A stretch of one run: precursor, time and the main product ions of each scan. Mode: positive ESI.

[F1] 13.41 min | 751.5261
minor at m/z 99.0159; 128.0512; 134.1010; 135.0246; 166.0664; 181.0903; 188.0570; 189.0853; 202.9873; 203.1473; 219.0893; 299.1633; 381.1448; 469.2770; 495.3667; 496.2917; 498.3075; 600.4827; 628.5087; 650.2936; 687.4709; 709.3770; 710.3798; 711.3254; 711.3671; 713.3345; 747.3061; 747.5161; 748.5237; 748.5757; 749.3071; 749.5060; 749.6517.
major at m/z 495.2981; 497.3043; 751.5323.

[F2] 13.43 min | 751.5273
minor at m/z 134.0950; 135.1123; 145.0446; 153.0391; 166.0704; 181.0934; 185.0518; 188.0563; 203.0495; 211.0970; 219.0978; 261.0732; 281.0197; 311.2529; 313.2740; 314.2804; 372.2304; 437.2146; 469.2838; 496.2907; 497.3099; 498.3159; 583.3670; 673.3652; 709.3871; 710.3808; 711.3211; 711.3777; 713.3295; 747.3310; 747.5137; 749.3219; 749.4835; 749.5246.
major at m/z 495.2921; 751.5334.

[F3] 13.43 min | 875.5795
minor at m/z 133.1047; 225.1830; 260.1028; 288.1615; 294.1091; 297.1324; 306.1034; 306.1721; 332.1949; 445.2725; 593.2656; 594.3123; 595.2448; 595.3618; 645.4471; 704.4449; 760.5059; 763.4527; 764.4632; 812.6064; 813.6070; 816.5659; 871.5572; 871.6013.
major at m/z 122.0953; 134.0949; 259.0956; 287.0963; 305.1067; 323.1143; 533.2548; 703.4302; 815.5628; 872.6226; 873.6252; 875.5892.

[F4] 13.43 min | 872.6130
minor at m/z 206.0523; 215.1062; 259.1014; 290.1862; 295.1172; 316.1504; 343.1245; 360.1397; 379.1734; 532.3156; 755.5459; 816.5663; 868.6075; 870.3003.
major at m/z 146.1247; 277.1067; 305.1017; 323.1120; 324.1175; 361.2747; 362.1536; 374.1940; 531.2418; 591.2596; 592.2660; 593.2734; 594.2701; 683.7917; 703.4508; 760.5181; 813.5991; 815.5621; 869.5565; 869.6605; 870.5757; 872.6232.

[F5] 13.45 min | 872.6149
minor at m/z 118.1248; 146.1156; 157.8319; 272.1737; 287.0894; 335.2175; 416.2249; 445.2575; 532.3199; 533.2535; 594.2988; 611.7736; 700.4737; 703.4524; 755.5439; 758.5064; 810.6021; 811.6144; 813.6011; 865.5331.
major at m/z 259.0963; 277.1039; 305.1027; 323.1140; 362.1628; 591.2611; 592.2634; 593.2669; 760.4882; 763.4476; 812.6025; 815.5685; 816.5701; 869.5715; 870.5699; 872.6188.

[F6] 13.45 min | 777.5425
minor at m/z 175.0758; 188.0565; 193.0899; 207.1396; 221.0823; 265.0652; 286.0996; 289.2333; 332.2491; 335.2203; 340.2141; 371.2247; 390.2480; 469.2299; 493.2742; 495.2915; 519.3422; 520.2711; 523.3167; 661.4651; 665.4191; 667.3586; 691.1622; 720.4797; 720.5282.
major at m/z 129.0737; 267.0894; 285.0974; 372.2439; 605.4055; 663.4116; 664.4121; 717.5226; 774.6218; 775.5302; 777.5533.

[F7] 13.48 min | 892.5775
minor at m/z 532.2382; 550.2499; 560.2380; 594.2669; 608.2599; 612.2800; 871.5616.
major at m/z 591.2602; 592.2633; 593.2647; 609.2680; 610.2717; 611.2767; 870.5580; 888.5712; 889.5746; 890.5754.

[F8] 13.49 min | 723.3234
minor at m/z 123.9792; 150.9716; 173.0320; 173.0996; 186.9517; 188.9448; 190.0497; 219.0962; 259.0274; 278.1353; 295.0046; 297.0027; 507.2356; 539.2833; 608.4082; 719.5736; 720.6048; 721.5442.
major at m/z 122.9764; 124.9734; 135.0436; 188.0527; 189.0582; 720.5390; 723.3271.

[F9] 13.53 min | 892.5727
minor at m/z 531.2354; 532.2438; 549.2469; 550.2531; 560.2358; 594.2674; 608.2655; 871.5601; 887.5653.
major at m/z 591.2599; 592.2637; 593.2666; 609.2685; 610.2740; 611.2756; 870.5590; 888.5722; 889.5751; 890.5776.

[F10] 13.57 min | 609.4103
minor at m/z 131.0811; 143.0677; 179.0666; 199.1175; 219.0919; 557.7821; 593.7894; 595.8082; 600.3213; 605.6298; 606.5232; 607.2706; 607.4929.
major at m/z 134.0986; 593.7542; 609.4161.

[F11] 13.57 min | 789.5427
minor at m/z 134.0977; 141.0292; 180.0842; 207.1048; 280.0880; 340.2103; 357.2397; 372.2343; 390.2352; 418.2986; 419.2955; 453.1825; 505.2861; 548.3962; 551.8752; 562.3251; 588.2442; 674.4357; 678.4457; 729.5302; 786.3217; 786.9099; 787.8183.
major at m/z 188.0544; 279.0864; 361.2404; 565.2943; 677.4230; 786.5850; 787.5956; 789.5466.

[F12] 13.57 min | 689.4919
minor at m/z 93.0683; 97.0068; 134.0940; 135.1169; 141.0330; 158.1059; 159.0434; 166.0701; 180.1093; 213.1563; 241.0898; 355.2007; 358.2247; 373.2365; 392.2511; 411.2985; 426.2413; 431.2806; 447.2530; 578.3812; 580.3972; 650.3639; 653.3475; 685.5704; 686.4600; 686.6258; 687.6227.
major at m/z 372.2335; 390.2473; 407.2336; 465.2484; 577.3711; 686.5610; 687.4930; 687.5010; 689.4976.

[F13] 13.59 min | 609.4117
minor at m/z 133.0969; 134.1007; 140.0547; 188.0562; 189.0746; 217.0795; 286.7993; 312.1700; 341.3298; 342.2191; 367.2274; 369.1947; 372.2206; 441.2248; 442.2311; 525.2183; 557.7868; 575.8093; 576.7883; 593.8076; 594.7482; 606.4554; 607.4345.
major at m/z 219.0927; 609.4142.

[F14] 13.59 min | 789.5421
minor at m/z 89.9384; 91.0546; 134.0970; 161.0965; 188.0488; 189.0882; 203.1573; 219.0920; 235.0970; 246.1837; 281.1255; 360.2263; 390.2514; 393.1574; 510.2130; 518.3596; 561.3718; 562.3284; 595.9724; 617.4142; 618.3958; 674.4565; 675.4655; 678.4360; 686.8989; 729.5217; 730.5275; 733.4781; 771.4594; 776.8270; 785.5275.
major at m/z 279.0819; 677.4247; 786.5812; 787.5808; 789.5456.

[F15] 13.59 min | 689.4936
minor at m/z 97.0110; 107.0901; 121.0993; 145.1074; 149.1057; 184.1301; 219.0980; 244.1130; 322.7328; 358.2077; 371.1924; 372.1997; 392.2224; 392.2491; 406.2162; 406.6716; 408.3297; 426.2139; 651.3721; 685.5504; 686.4662; 686.5382; 687.4704.
major at m/z 134.0936; 179.0728; 372.2377; 373.2374; 390.2447; 391.2490; 465.2419; 466.2437; 577.3699; 686.6224; 687.5107; 687.6207; 689.4959.

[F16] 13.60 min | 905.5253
minor at m/z 208.1567; 569.2153; 632.2540.
major at m/z 188.0636; 255.2751; 509.2179; 511.2466; 537.2231; 538.2273; 539.2130; 539.2443; 555.2356; 556.2448; 565.2493; 567.2178; 570.2067; 571.2314; 581.2107; 582.2217; 587.2640; 599.2294; 613.2394; 614.2601; 625.2605; 626.2136; 626.2463; 627.2360; 628.2437; 629.2363; 631.2503; 715.7921; 901.6758; 902.6443; 903.5677; 903.6082; 905.5350.

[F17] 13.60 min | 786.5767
minor at m/z 123.0603; 154.0739; 205.0928; 231.2455; 280.0860; 292.1762; 305.2407; 404.7967; 406.1904; 566.3210; 618.4056; 662.3372; 675.4748; 679.4184; 732.7805; 783.5013; 784.4930.
major at m/z 122.0964; 128.0587; 165.1070; 188.0507; 219.0990; 235.0965; 251.0917; 279.0864; 297.0955; 617.4021; 654.0356; 674.4614; 677.4230; 678.4207; 729.5376; 730.5243; 731.5334; 784.5779; 786.5868.

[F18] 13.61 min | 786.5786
minor at m/z 675.4709.
major at m/z 134.0957; 143.0865; 179.1126; 189.0868; 207.1000; 207.1334; 215.0700; 217.0860; 219.1018; 235.0949; 243.0822; 251.0928; 252.0941; 269.1476; 279.0866; 297.0964; 353.1557; 449.2495; 459.2572; 505.2815; 561.3447; 565.2930; 595.4290; 617.3990; 618.4076; 674.4550; 677.4182; 678.4229; 729.5241; 730.5331; 731.5366; 734.4606; 784.3758; 784.5620; 786.5790.

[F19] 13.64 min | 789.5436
minor at m/z 143.0843; 189.0923; 207.1021; 208.1051; 215.0703; 217.0813; 219.0926; 233.0819; 235.0952; 236.1017; 251.0916; 261.0739; 280.0871; 298.0948; 317.1680; 353.1617; 505.2751; 561.3289; 565.2964; 617.3973; 618.4023; 619.4083; 673.4763; 674.4568; 675.4659; 677.4230; 678.4216; 679.4186; 730.5269; 731.5286; 787.5833.
major at m/z 279.0844; 297.0957; 729.5239; 786.5810; 789.5449.

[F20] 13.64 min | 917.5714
minor at m/z 146.1172; 279.0906; 403.1922; 433.2441; 479.2392; 488.2295; 491.2509; 547.2259; 551.1314; 554.2753; 564.2429; 565.2565; 583.2060; 591.2438; 592.2629; 606.2452; 612.2328; 625.2124; 638.2603; 641.1804; 641.2754; 642.2121; 643.2120; 830.5628; 831.5789; 900.5613; 915.5394; 915.5950.
major at m/z 551.2607; 552.2675; 553.2744; 579.2516; 607.2469; 639.2797; 640.2853; 917.5695.

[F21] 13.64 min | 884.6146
minor at m/z 515.2408; 532.2372; 548.2405; 550.2505; 560.2328; 593.2586; 869.5523; 884.6171.
major at m/z 531.2360; 549.2450; 559.2303; 591.2589; 592.2604; 608.2598; 609.2676; 610.2725.

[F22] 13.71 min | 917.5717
minor at m/z 579.2615; 607.2568; 640.2859; 830.5722; 831.5798.
major at m/z 551.2692; 552.2737; 553.2762; 639.2830; 917.5841.

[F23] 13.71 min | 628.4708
minor at m/z 105.0696; 107.0907; 129.0750; 131.0835; 143.0879; 159.1162; 163.0597; 166.0716; 178.0676; 183.1160; 188.0504; 206.1007; 219.0918; 340.2120; 374.2401; 375.2350.
major at m/z 152.0536; 372.2368; 373.2407; 626.4624; 628.4763.

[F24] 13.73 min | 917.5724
minor at m/z 579.2601; 607.2529; 831.5714.
major at m/z 551.2654; 552.2709; 553.2720; 639.2811; 640.2833; 830.5685; 917.5767.

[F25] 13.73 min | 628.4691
minor at m/z 76.9823; 105.0710; 106.0808; 122.9323; 129.0712; 131.0836; 133.1002; 134.0959; 157.1037; 163.0572; 169.0972; 171.1135; 178.0683; 180.0792; 184.1219; 187.1541; 193.0867; 204.0803; 206.1003; 232.1151; 259.1469; 340.2081; 340.3560; 366.1895; 390.2416; 551.3044; 625.4990; 625.6277; 626.5698; 626.6404.
major at m/z 152.0511; 372.2348; 373.2392; 374.2365; 626.4570; 628.4711.

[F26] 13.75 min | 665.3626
minor at m/z 123.1131; 131.0421; 133.0998; 135.1019; 173.0359; 178.0703; 183.1184; 185.0351; 220.0973; 317.3847; 338.1903; 356.1988; 370.2249; 375.3217; 388.2278; 411.2972; 509.2694; 637.3270; 662.5344; 663.3458; 663.4652; 663.6117; 665.3613.
major at m/z 134.0950; 188.0540; 189.0554; 219.0948; 343.2982; 410.2097; 597.3620; 633.3421; 634.3467; 635.3382; 636.3387.

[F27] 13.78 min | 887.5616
minor at m/z 122.0965; 374.1587; 420.2435; 518.2234; 523.2202; 535.2308; 548.2542; 551.2678; 560.4401; 589.2422; 590.2465; 594.2881; 607.2830; 713.4673; 772.4951; 825.5991; 869.5627.
major at m/z 375.1640; 521.2588; 531.2386; 532.2484; 549.2504; 550.2576; 559.2403; 560.2376; 591.2614; 592.2661; 593.2654; 608.2712; 609.2701; 610.2714; 824.5924; 884.6204; 885.5519; 885.6255; 887.5704.

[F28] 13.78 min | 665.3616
minor at m/z 118.0688; 133.0683; 135.0973; 137.0613; 190.0462; 244.1320; 279.3048; 285.1039; 342.2270; 344.3094; 354.1055; 356.2112; 374.3411; 388.2255; 390.2571; 410.2138; 528.4420; 598.3659; 599.3696; 637.3383; 638.3331; 662.4619; 663.4130; 663.4627.
major at m/z 134.0953; 188.0527; 189.0535; 219.0938; 343.3002; 597.3636; 633.3381; 634.3472; 635.3384; 636.3450; 665.3613.

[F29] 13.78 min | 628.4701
minor at m/z 142.0739; 143.0869; 145.1018; 157.1010; 158.1019; 162.0384; 171.1212; 179.0776; 180.0913; 193.9768; 197.1893; 216.0775; 219.0967; 288.1537; 374.2346; 376.3260; 388.2359; 390.2552; 507.2353; 546.4274; 572.8198; 590.2183; 625.3182; 625.6747; 626.5319; 628.4741.
major at m/z 144.0903; 372.2361; 373.2379; 626.4582.

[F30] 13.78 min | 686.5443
minor at m/z 95.9546; 121.1018; 124.1130; 135.0454; 140.0536; 188.0568; 190.0634; 218.0890; 220.0996; 235.2034; 241.1703; 314.1924; 354.1936; 373.2389; 374.1982; 374.2357; 392.2468; 405.2310; 557.4214; 577.3708; 578.3746; 619.7291; 651.3799; 666.3793; 666.5327; 683.5491; 684.3899; 684.4921; 684.6744.
major at m/z 358.2171; 372.2359; 388.2335; 390.2464; 391.2512; 406.2296; 465.2455.

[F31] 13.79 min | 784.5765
minor at m/z 82.9556; 134.0949; 159.0805; 177.0942; 181.0862; 205.0796; 219.0933; 267.0023; 317.1837; 417.2923; 429.3705; 475.3717; 497.3046; 505.2772; 675.4822; 781.5513.
major at m/z 189.0962; 215.0678; 233.0801; 251.0921; 269.0973; 279.0862; 280.0898; 283.2677; 297.0986; 373.2341; 409.2170; 506.2995; 596.4037; 617.4013; 677.4292; 729.5279; 729.6249; 782.5732; 782.6713; 784.5775.

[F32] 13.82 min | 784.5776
minor at m/z 215.0637; 280.0904; 289.1385; 355.1624; 390.2475; 780.6805; 781.6558; 782.6732.
major at m/z 159.1286; 180.0830; 181.0879; 187.0776; 205.0855; 207.1006; 233.0779; 261.0698; 279.0886; 297.0945; 303.1820; 361.2302; 465.2845; 505.2776; 561.3647; 562.4100; 589.3994; 595.4064; 617.4003; 672.4281; 673.5374; 677.4082; 729.5295; 764.3666; 781.4405; 781.5134; 782.3783; 784.5717.

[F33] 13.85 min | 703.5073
minor at m/z 134.0977; 138.0458; 146.1070; 161.1286; 175.1128; 180.0845; 195.0846; 203.1538; 205.0754; 219.1017; 222.0910; 285.2091; 326.2050; 331.2967; 358.2187; 367.1338; 372.2340; 386.2027; 388.2318; 389.2379; 390.2456; 392.2448; 484.2504; 529.9933; 593.3929; 673.4974; 700.5495; 700.6379; 701.3386; 701.4855; 701.5345; 701.5842.
major at m/z 479.2620; 591.3850; 592.3931; 703.5135.

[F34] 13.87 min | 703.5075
minor at m/z 358.2220; 367.1344; 372.2310; 388.2276; 390.2453; 391.2427; 461.2544; 480.2690; 592.3914; 593.3928; 594.4011; 647.4424; 700.5444; 701.4767.
major at m/z 479.2643; 591.3890; 703.5137.

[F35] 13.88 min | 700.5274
minor at m/z 153.0583; 179.0705; 181.0511; 188.0508; 207.0619; 209.0787; 209.8852; 235.0604; 243.1822; 253.0703; 253.1099; 270.1444; 327.1457; 349.1340; 367.1410; 368.1284; 369.7691; 381.2614; 388.2300; 404.1805; 406.2033; 439.2597; 460.3979; 593.4031; 599.4307; 648.4568; 696.6362; 698.4701; 698.6271.
major at m/z 390.2462; 461.2537; 479.2614; 480.2635; 591.3870; 592.3911; 647.4587.

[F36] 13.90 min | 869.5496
minor at m/z 207.1342; 233.1555; 247.1028; 360.2410; 397.2190; 413.1799; 459.2162; 488.2670; 535.2703; 575.4258; 594.3655; 595.2981; 700.4542; 703.5081; 865.5356; 865.6076; 866.6677.
major at m/z 188.0534; 533.2581; 534.2632; 592.2649; 593.2740; 594.2874; 867.5687; 869.5576.

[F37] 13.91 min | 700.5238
minor at m/z 181.0513; 253.0720; 309.1389; 367.1342; 368.1385; 390.2459; 405.1969; 439.2653; 460.4010; 461.2563; 462.2448; 480.2617; 481.2601; 517.3117; 535.3280; 551.3917; 698.6418; 700.5276.
major at m/z 479.2614; 591.3885; 592.3923.

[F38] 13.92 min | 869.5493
minor at m/z 97.0996; 105.0751; 134.1019; 140.1449; 159.1170; 188.0535; 266.1270; 269.2035; 307.1305; 372.1985; 445.2839; 459.2050; 519.2448; 535.2644; 535.7681; 600.3018; 761.5841; 807.6227; 865.6194; 867.7069.
major at m/z 533.2538; 534.2525; 592.2690; 593.2736; 594.2840; 595.2814; 703.4928; 867.5724; 869.5566.

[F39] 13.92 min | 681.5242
minor at m/z 113.0468; 140.0483; 161.0655; 181.0854; 194.0985; 201.0818; 219.0943; 225.0784; 253.1033; 253.1666; 254.0767; 358.2238; 371.6833; 373.2444; 374.2452; 391.2553; 414.3643; 421.2222; 439.2772; 441.2850; 552.3906; 677.4418; 678.6884; 679.5712.
major at m/z 97.0111; 163.0736; 181.0467; 207.0649; 235.0611; 253.0680; 309.1306; 327.1457; 340.2108; 372.2355; 390.2466; 668.5442.

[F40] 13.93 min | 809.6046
minor at m/z 130.1597; 134.0955; 152.0490; 166.0634; 181.0505; 188.0653; 203.1560; 205.1378; 209.0847; 274.1732; 280.1162; 309.2687; 372.2491; 461.2228; 471.9130; 527.3768; 535.1127; 535.4191; 537.2596; 538.1507; 591.3771; 637.9769; 703.5045; 704.5170; 806.4016; 806.6047; 807.5350; 807.6027; 807.8746.
major at m/z 146.1169; 534.2594; 535.2689; 536.2767; 809.6097.

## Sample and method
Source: Cyanobacteria
Instrument: maXis
Preparation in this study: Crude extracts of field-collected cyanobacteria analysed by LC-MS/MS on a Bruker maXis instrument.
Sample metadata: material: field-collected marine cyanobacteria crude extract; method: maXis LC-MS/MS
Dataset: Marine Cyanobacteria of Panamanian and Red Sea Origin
